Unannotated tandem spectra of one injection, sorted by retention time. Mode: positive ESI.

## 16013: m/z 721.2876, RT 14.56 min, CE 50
s above 40% of base peak: 406.2085, 446.0658

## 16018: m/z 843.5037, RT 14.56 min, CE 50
s above 40% of base peak: 767.4384, 800.2032

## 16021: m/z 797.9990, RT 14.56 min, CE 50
s above 40% of base peak: 720.0938

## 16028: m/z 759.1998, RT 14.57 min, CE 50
s above 40% of base peak: 759.5079, 1001.2611, 1363.8188, 2982.7988, 3199.0049, 3470.7759, 4135.2759, 4400.1450

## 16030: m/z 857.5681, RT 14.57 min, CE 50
s above 40% of base peak: 421.8063, 649.8655

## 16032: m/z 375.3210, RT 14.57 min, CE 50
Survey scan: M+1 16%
s above 40% of base peak: 57.6855, 67.1206, 74.4279, 111.3539, 228.4307, 264.4150

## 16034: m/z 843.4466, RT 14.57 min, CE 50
s above 40% of base peak: 735.3070

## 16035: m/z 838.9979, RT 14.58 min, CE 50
s above 40% of base peak: 94.0559, 110.0718, 305.9975

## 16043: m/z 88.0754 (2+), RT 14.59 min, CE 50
s above 40% of base peak: 70.0650, 88.0756
m 10-40%: 43.0179
w below 10%: 40.8258, 43.0543, 79.3230

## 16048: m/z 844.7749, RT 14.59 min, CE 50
s above 40% of base peak: 730.0071, 801.9192

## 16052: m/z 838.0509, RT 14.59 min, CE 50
s above 40% of base peak: 88.3820, 95.2457, 120.0816, 130.3421, 130.3544, 228.4376, 266.7065

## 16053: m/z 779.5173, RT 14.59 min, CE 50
s above 40% of base peak: 84.0443, 84.0808, 110.0710, 129.1023
m 10-40%: 350.1364

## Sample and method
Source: Homo sapiens (uninfected)
MS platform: Thermo Orbitrap Exploris 240
Dose: 41 µM
Time: 12 h
Health: uninfected
Material: red blood cells
Sample: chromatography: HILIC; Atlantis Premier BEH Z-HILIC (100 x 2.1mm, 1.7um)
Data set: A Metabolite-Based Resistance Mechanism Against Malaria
